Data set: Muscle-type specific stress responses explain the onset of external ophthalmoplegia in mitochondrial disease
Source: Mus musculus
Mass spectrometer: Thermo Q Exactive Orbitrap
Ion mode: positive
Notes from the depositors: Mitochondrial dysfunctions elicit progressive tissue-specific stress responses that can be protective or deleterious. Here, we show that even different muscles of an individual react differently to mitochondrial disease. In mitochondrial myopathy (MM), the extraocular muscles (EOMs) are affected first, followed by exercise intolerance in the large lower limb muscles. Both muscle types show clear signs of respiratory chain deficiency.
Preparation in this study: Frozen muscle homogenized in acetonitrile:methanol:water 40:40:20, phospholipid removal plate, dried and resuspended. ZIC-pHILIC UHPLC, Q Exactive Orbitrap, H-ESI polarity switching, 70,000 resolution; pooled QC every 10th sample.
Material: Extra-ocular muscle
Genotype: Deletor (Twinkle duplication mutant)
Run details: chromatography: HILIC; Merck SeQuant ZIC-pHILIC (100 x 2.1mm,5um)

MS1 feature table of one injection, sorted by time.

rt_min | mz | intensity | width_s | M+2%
13.14 | 208.939 | 1.3e6 | 34 | -
13.14 | 104.071 | 1.2e6 | 15 | -
13.14 | 424.864 | 9.7e5 | 29 | -
13.14 | 358.893 | 6.9e5 | 32 | -
13.14 | 694.847 | 6.7e5 | 23 | -
13.14 | 120.972 | 1.5e5 | 60 | -
13.14 | 157.084 | 1.3e5 | 36 | -
13.14 | 158.096 | 1.1e5 | 13 | -
13.14 | 65.013 | 9.8e4 | 41 | -
13.14 | 58.542 | 9.8e4 | 28 | -
13.14 | 381.878 | 9.6e4 | 27 | -
13.16 | 570.847 | 5.6e5 | 25 | -
13.16 | 186.944 | 2.9e5 | 50 | -
13.16 | 508.847 | 2.9e5 | 29 | -
13.16 | 778.829 | 2.8e5 | 25 | -
13.16 | 209.973 | 2.7e5 | 37 | -
13.16 | 654.829 | 2.1e5 | 26 | -
13.16 | 226.936 | 2.0e5 | 44 | -
13.16 | 146.980 | 1.9e5 | 72 | -
13.16 | 128.993 | 1.8e5 | 27 | -
13.16 | 212.953 | 1.1e5 | 16 | -
13.18 | 128.949 | 9.4e5 | 9 | -
13.18 | 58.065 | 2.1e5 | 13 | -
13.18 | 168.939 | 2.0e5 | 20 | -
13.18 | 173.078 | 1.6e5 | 46 | -
13.18 | 128.916 | 1.4e5 | 13 | -
13.18 | 128.968 | 1.4e5 | 15 | -
13.18 | 156.985 | 1.0e5 | 19 | -
13.20 | 128.957 | 6.9e5 | 19 | -
13.20 | 190.954 | 3.2e5 | 43 | -
13.20 | 168.938 | 2.2e5 | 26 | -
13.21 | 128.949 | 9.2e5 | 37 | -
13.21 | 128.946 | 2.6e5 | 7 | -
13.21 | 338.030 | 1.7e5 | 13 | -
13.21 | 633.850 | 9.9e4 | 20 | -
13.21 | 234.934 | 9.3e4 | 18 | -
13.23 | 202.922 | 3.9e5 | 56 | -
13.23 | 128.963 | 2.3e5 | 9 | -
13.23 | 360.012 | 1.6e5 | 11 | -
13.23 | 168.954 | 1.3e5 | 12 | -
